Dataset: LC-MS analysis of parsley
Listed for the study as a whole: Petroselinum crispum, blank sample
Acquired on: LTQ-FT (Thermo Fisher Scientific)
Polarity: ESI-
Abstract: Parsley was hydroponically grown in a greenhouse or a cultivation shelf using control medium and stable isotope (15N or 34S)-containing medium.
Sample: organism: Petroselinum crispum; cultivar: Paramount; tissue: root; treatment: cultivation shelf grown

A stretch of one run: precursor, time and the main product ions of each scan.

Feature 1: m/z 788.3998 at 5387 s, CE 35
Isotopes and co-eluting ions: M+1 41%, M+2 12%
(268.0021,150) (297.1578,158) (340.2467,210) (355.1257,320) (370.2186,606) (371.1359,195) (399.1924,176) (416.9459,273) (417.6573,299) (456.3353,208) (457.2420,505) (458.1149,1000) (459.2939,307) (556.3115,138) (650.9932,195) (729.6730,138) (742.8671,433) (745.6751,444) (750.6393,141) (753.6590,159) (771.7216,224) (779.3656,195)

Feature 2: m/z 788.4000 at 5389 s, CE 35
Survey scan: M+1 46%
(299.2444,99) (301.0934,73) (325.2907,112) (339.1370,154) (357.3527,106) (370.2704,461) (399.1230,78) (417.2092,409) (456.1436,879) (457.3591,1000) (458.2779,753) (460.9329,76) (544.4919,60) (563.0968,75) (701.4587,69) (742.3880,209) (749.3879,240) (750.5518,177) (751.4912,82) (756.7076,71) (765.0210,169) (770.8099,196)

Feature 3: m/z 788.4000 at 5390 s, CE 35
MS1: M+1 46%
(326.2263,225) (340.2043,188) (341.6743,198) (356.2290,139) (370.3425,332) (371.2391,166) (399.2138,117) (400.4178,177) (418.2191,135) (456.2797,347) (457.1397,296) (458.1841,1000) (459.3014,330) (549.4582,115) (624.9108,298) (715.5280,138) (745.1845,152) (753.3316,250) (770.2646,287) (771.3176,310) (772.5230,121) (777.8386,129)

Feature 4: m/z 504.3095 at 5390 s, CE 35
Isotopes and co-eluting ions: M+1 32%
(307.3079,1000)

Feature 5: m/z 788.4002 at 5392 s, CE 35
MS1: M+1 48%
(297.3116,225) (299.1536,157) (339.2782,338) (341.2142,135) (370.3333,138) (399.3411,233) (441.2084,220) (455.1622,110) (456.2886,647) (457.3135,1000) (458.1884,574) (549.5505,95) (664.5200,89) (672.4658,89) (725.5215,121) (741.4284,136) (742.3669,170) (744.7050,261) (750.6149,487) (751.5114,211) (752.6298,295) (769.9765,127)

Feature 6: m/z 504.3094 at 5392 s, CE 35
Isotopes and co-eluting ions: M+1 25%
(307.3009,1000)

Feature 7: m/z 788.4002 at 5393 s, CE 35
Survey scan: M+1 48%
(340.3469,233) (370.0966,158) (373.3937,127) (399.3352,190) (418.1039,343) (457.3423,289) (458.2108,1000) (459.3300,231) (477.0313,142) (523.0302,131) (585.5864,122) (627.0875,121) (681.1423,116) (728.1890,173) (737.4232,143) (742.5024,279) (743.3918,230) (745.0706,397) (750.6765,114) (753.5441,223) (771.5771,297) (775.5178,149)

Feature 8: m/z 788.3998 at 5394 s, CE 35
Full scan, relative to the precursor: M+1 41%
(339.1647,107) (370.3334,78) (399.2566,184) (417.2742,112) (455.1432,82) (456.3013,675) (457.3947,1000) (458.2094,823) (524.1871,96) (534.2560,93) (534.9796,99) (538.2139,87) (561.5451,77) (742.0327,351) (742.8046,210) (743.5114,81) (750.5977,156) (751.7090,254) (752.7005,187) (760.3400,78) (770.4775,392) (772.5464,94)

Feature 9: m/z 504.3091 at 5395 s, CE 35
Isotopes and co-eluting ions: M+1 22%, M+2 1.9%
(152.8985,151) (196.0785,1000) (200.7698,107) (214.0789,710) (279.3362,591) (372.2438,124) (392.2287,156) (419.3188,92) (432.1876,178) (442.2456,83) (443.3465,436) (450.0923,219) (458.0133,375) (459.9055,171) (460.5233,279) (466.3143,255) (468.2451,703) (472.4370,294) (473.1811,84) (485.8507,478) (486.7396,589) (487.5800,113)

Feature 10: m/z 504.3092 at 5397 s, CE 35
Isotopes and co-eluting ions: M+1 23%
(307.2870,1000)

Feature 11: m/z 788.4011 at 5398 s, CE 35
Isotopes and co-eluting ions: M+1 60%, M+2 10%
(297.2526,95) (324.9688,103) (339.2458,109) (355.1691,128) (370.1630,150) (385.9950,63) (387.3200,135) (443.3037,78) (454.1757,135) (455.2485,75) (456.2935,728) (457.3000,1000) (458.3225,646) (574.3598,142) (637.2386,75) (681.1636,68) (726.3438,173) (741.6662,78) (742.7200,196) (749.8750,143) (750.8498,88) (760.6163,68)

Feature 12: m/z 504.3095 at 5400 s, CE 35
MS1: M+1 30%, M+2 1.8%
(307.2748,1000)

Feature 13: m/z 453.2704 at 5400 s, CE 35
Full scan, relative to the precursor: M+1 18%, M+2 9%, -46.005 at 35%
(175.0006,80) (399.0959,60) (407.4137,1000) (417.1945,53) (435.0609,61)

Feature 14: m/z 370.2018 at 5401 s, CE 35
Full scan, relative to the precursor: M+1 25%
(180.1274,181) (181.0156,162) (207.0713,193) (209.1098,181) (325.3107,84) (327.3940,102) (353.1807,1000) (355.2489,41)

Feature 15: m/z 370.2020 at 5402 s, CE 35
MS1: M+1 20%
(180.0286,1000) (231.1088,99) (298.2756,43) (324.2328,68) (326.3167,343) (328.3448,61) (352.2780,258) (355.2845,42)

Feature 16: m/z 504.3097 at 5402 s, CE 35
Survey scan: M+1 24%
(307.3215,1000)

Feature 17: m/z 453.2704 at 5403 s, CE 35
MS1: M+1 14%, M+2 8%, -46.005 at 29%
(175.0674,47) (407.3328,1000) (434.9597,55)

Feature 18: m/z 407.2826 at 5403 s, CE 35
(343.3844,58) (389.3597,1000)

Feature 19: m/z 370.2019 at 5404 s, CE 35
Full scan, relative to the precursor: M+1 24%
(180.0069,1000) (204.0581,57) (231.1880,143) (259.1796,43) (298.2906,103) (309.3023,101) (324.2813,167) (325.2980,70) (326.2700,299) (327.7850,73) (352.3697,461) (353.2846,41)

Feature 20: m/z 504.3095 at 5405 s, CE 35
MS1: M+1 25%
(307.3414,1000)

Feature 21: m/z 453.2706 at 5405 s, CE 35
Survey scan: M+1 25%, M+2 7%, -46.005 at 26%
(407.3300,1000) (435.3270,46)

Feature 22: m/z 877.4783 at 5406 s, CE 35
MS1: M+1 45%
(505.9832,104) (510.3918,112) (523.1089,77) (546.2910,137) (547.2269,97) (556.0947,273) (700.4686,52) (713.3811,70) (719.5457,133) (731.0002,92) (766.8427,47) (793.0259,100) (800.6418,74) (813.1631,341) (822.0453,77) (831.2449,1000) (833.2803,92) (841.5149,42) (845.7447,66) (859.1106,177) (870.8928,47) (874.8010,91)

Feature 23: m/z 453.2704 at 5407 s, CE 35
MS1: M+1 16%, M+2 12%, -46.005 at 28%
(407.3546,1000) (435.0578,55)

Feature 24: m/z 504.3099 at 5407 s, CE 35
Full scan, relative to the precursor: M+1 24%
(307.2950,1000)

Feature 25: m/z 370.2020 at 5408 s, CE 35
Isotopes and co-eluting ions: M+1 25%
(180.0489,1000) (191.0072,57) (192.9465,43) (205.8734,67) (207.0451,136) (231.1775,49) (287.2723,52) (324.1637,144) (326.2773,504) (328.1399,77) (342.2103,44) (352.1415,800) (353.4002,89) (355.2622,117)

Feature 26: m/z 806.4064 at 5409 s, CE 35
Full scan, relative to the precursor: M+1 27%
(254.0605,48) (306.1568,44) (436.3992,82) (475.5219,44) (502.7660,55) (666.7230,62) (710.5305,87) (728.4009,105) (736.1885,88) (750.5419,69) (759.4519,1000) (760.4201,519) (762.4186,578) (777.1689,48) (788.4147,462)

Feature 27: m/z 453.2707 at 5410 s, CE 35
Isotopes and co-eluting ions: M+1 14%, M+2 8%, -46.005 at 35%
(407.3432,1000) (435.0035,62)

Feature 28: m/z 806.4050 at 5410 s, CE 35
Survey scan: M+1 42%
(306.1346,86) (512.1217,74) (532.4391,85) (540.7393,61) (550.2008,54) (558.1040,55) (590.4410,59) (623.6473,44) (674.7781,102) (684.7919,80) (686.1989,44) (692.5971,46) (724.8645,48) (728.4688,284) (759.4982,1000) (760.4066,631) (762.4694,411) (770.1605,82) (777.0939,96) (788.4257,584) (789.3445,102)

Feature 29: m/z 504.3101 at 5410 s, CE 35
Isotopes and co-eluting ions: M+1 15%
(307.2827,1000)

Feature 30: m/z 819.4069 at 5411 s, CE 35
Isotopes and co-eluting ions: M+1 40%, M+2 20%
(449.2270,306) (475.4253,233) (477.4821,149) (488.4689,193) (503.4226,296) (505.4135,101) (521.3701,121) (559.3398,197) (579.4640,152) (603.3817,175) (611.6438,168) (621.2834,309) (665.2624,1000) (674.5421,131) (713.5233,149) (731.6779,170) (745.8896,103) (757.3450,259) (772.5524,137) (773.4769,161) (775.5408,247) (800.7807,169)

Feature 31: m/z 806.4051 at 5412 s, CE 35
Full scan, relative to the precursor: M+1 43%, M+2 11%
(728.5665,155) (754.6473,47) (759.4312,1000) (760.4619,272) (762.4059,189) (772.6618,47) (788.2634,160) (791.2905,100)

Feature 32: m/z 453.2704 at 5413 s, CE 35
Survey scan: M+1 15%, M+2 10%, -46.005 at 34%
(407.3610,1000) (435.1184,63)

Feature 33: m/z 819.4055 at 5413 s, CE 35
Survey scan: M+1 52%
(477.4752,148) (501.5079,126) (503.5776,245) (513.3361,240) (517.4455,198) (521.3232,239) (529.3000,121) (531.1094,158) (552.3430,153) (561.3720,216) (577.3221,420) (579.3820,262) (621.3752,323) (657.5893,131) (665.3568,1000) (683.4996,154) (713.7039,233) (725.7663,148) (731.4621,259) (757.3283,688) (772.4377,231) (775.3802,468)

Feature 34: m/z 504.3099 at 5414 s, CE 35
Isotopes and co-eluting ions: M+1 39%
(307.3014,1000)

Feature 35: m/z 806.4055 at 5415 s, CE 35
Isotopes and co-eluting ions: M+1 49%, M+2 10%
(306.2056,49) (383.1234,56) (461.3762,81) (479.1465,89) (517.4274,91) (534.9709,86) (568.3942,60) (649.6435,50) (652.5961,63) (676.3023,53) (677.3508,117) (701.2216,100) (728.0397,83) (728.7877,102) (744.4018,78) (759.5029,1000) (760.4783,576) (762.2191,310) (778.4311,124) (786.9999,51) (787.7905,243) (788.6650,428)

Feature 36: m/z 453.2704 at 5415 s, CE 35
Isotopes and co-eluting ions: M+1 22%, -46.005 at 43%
(407.3409,1000) (435.1264,52)

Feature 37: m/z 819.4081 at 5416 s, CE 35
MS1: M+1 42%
(391.3847,243) (503.3899,231) (513.3071,235) (519.4478,186) (521.4768,521) (547.3578,246) (559.2920,295) (577.5521,314) (579.4600,433) (603.3017,263) (621.2407,305) (623.3433,238) (665.2985,860) (671.6057,208) (673.2885,196) (674.2944,340) (683.5164,237) (701.3589,206) (713.4501,202) (772.4728,190) (775.3514,1000) (800.9940,286)

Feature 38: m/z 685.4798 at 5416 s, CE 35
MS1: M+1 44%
(279.2149,1000) (423.4125,65) (429.2164,47) (641.1761,49) (667.5759,67)

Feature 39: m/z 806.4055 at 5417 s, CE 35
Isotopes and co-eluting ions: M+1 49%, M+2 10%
(289.9953,117) (306.0070,155) (340.8672,97) (447.2387,95) (565.7215,57) (577.6345,90) (654.1690,112) (685.5110,74) (711.9428,92) (719.6194,182) (728.8131,73) (729.4717,139) (760.5484,1000) (761.5193,555) (762.5325,142) (763.5010,320) (771.3022,71) (788.0385,56) (788.9161,261) (789.6273,234) (791.1624,92) (793.1747,95)

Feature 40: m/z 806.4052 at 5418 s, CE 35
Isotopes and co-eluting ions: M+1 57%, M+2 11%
(272.2146,114) (306.0546,88) (329.2474,52) (410.2640,56) (433.4312,55) (476.2795,46) (502.8161,61) (515.8610,50) (692.8179,91) (716.1102,84) (725.9482,142) (728.4774,160) (744.5911,69) (745.6469,57) (759.3384,1000) (760.3617,611) (761.1057,53) (762.3184,573) (773.2841,66) (777.5294,228) (788.4136,373) (789.3193,53)

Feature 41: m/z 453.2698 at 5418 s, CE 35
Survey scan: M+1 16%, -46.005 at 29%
(407.3580,1000) (435.0951,46)

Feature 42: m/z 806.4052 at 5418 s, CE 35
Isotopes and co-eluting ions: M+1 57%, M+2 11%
(406.4415,87) (418.8005,73) (471.1664,113) (521.5116,92) (541.3026,116) (551.3869,170) (555.5694,196) (645.7930,75) (693.0347,91) (696.5248,96) (743.4968,96) (760.3652,752) (761.5880,229) (762.4918,96) (763.4897,1000) (765.6544,156) (769.8511,105) (777.2966,99) (782.7434,67) (788.6859,252) (789.5258,582) (790.2585,119)

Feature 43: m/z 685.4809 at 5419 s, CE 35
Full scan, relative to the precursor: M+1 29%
(255.3051,379) (279.2634,1000) (423.3961,63) (667.3956,123) (668.2525,46)

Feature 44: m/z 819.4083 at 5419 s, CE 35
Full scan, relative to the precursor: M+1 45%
(450.2464,214) (475.3088,289) (488.5296,297) (505.4279,227) (547.2580,301) (549.3053,295) (565.3453,204) (603.4471,229) (605.2785,193) (613.6912,206) (623.4032,349) (627.4924,341) (658.1407,308) (665.3580,1000) (671.5563,196) (685.3797,219) (695.4534,266) (713.5518,546) (715.4127,204) (730.9667,327) (772.4216,793) (775.4234,517)

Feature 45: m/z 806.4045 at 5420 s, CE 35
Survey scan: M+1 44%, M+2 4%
(253.9893,67) (306.0432,238) (500.5743,60) (564.6990,44) (684.3026,107) (728.3331,425) (732.9947,65) (742.7989,46) (743.6672,68) (744.2801,48) (754.4252,55) (759.5090,1000) (760.3696,488) (762.2189,470) (772.2242,77) (777.0429,42) (783.7647,50) (787.4470,147) (788.4205,422)

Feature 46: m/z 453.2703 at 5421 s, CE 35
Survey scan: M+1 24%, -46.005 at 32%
(407.3700,1000) (435.2016,43)

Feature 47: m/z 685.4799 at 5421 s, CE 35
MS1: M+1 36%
(298.9545,83) (423.2805,1000) (430.4982,47) (447.3381,78) (455.5582,116) (531.5016,42) (568.4382,51) (572.8737,50) (578.3140,117) (581.0225,51) (583.1077,65) (615.3622,50) (639.1014,210) (642.1006,99) (667.1959,804) (668.0081,146) (668.6478,79) (669.6064,169) (670.7999,243)

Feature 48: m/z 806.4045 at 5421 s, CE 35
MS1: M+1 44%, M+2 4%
(334.3926,80) (421.3884,114) (487.4009,64) (565.0803,129) (580.4881,112) (582.8223,104) (602.4379,73) (610.5569,155) (611.3965,69) (667.6658,70) (675.9716,91) (693.3849,161) (709.4886,119) (711.7731,90) (729.3987,172) (759.8002,397) (760.4684,1000) (761.6252,530) (762.3965,81) (763.3546,479) (788.5307,64) (789.4703,377)

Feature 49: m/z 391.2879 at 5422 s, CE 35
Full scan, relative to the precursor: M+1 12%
(309.1560,45) (337.2715,66) (345.3071,1000) (349.1736,43) (373.3719,655) (374.4200,138)

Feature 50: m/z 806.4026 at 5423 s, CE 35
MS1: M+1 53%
(255.1457,45) (306.1156,58) (474.2725,57) (476.3893,41) (514.4037,40) (533.3058,51) (566.4709,54) (592.5491,44) (692.2905,62) (710.4451,81) (718.2276,53) (728.6107,175) (729.8054,40) (759.5170,1000) (760.5414,423) (762.4543,544) (777.0889,40) (788.5605,272)

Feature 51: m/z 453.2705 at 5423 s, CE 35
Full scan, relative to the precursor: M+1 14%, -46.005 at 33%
(407.3388,1000)

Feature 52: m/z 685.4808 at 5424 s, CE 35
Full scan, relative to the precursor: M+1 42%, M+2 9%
(279.3447,1000) (414.8614,71) (423.3698,134) (667.1744,76) (667.8674,54)

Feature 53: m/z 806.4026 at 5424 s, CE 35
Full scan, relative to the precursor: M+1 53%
(306.0773,208) (317.3194,115) (474.9608,215) (544.0103,122) (559.2505,130) (564.4063,159) (667.4013,415) (677.2381,137) (687.5219,153) (691.5578,164) (723.2294,230) (729.5124,237) (731.1586,161) (750.1013,122) (760.4434,1000) (761.4611,847) (762.5475,170) (763.3513,331) (772.4017,129) (773.5687,273) (779.2722,276) (789.5319,752)

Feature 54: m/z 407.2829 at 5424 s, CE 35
(343.3083,67) (389.3046,1000)

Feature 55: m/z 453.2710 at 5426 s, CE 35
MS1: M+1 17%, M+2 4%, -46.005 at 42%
(407.3550,1000) (435.0293,55)

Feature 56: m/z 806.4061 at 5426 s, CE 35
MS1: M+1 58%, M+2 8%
(306.0543,108) (474.2675,49) (475.8864,111) (488.9398,66) (566.7149,43) (685.2997,42) (710.6594,44) (728.5659,157) (744.2632,108) (759.4208,1000) (760.4427,204) (762.2490,308) (772.3865,65) (788.2695,379)

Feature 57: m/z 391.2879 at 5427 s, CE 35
(317.1485,58) (337.3905,62) (345.2447,1000) (373.2375,372) (374.3632,104) (375.4195,64)

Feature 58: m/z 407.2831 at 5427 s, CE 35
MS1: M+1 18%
(389.3351,1000)

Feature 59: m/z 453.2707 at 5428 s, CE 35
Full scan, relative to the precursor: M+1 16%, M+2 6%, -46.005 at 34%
(407.3150,1000) (435.0279,43)

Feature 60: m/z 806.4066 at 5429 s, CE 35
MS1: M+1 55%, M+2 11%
(306.0606,139) (370.3842,129) (475.2192,154) (533.6053,119) (553.3377,139) (591.6085,252) (628.8143,125) (639.0402,154) (644.3520,111) (653.1597,131) (692.4583,115) (698.8182,116) (713.6743,218) (728.3105,333) (743.7673,238) (754.4415,111) (758.5554,177) (759.4583,1000) (760.3912,660) (762.4774,803) (788.5045,347) (789.4092,110)
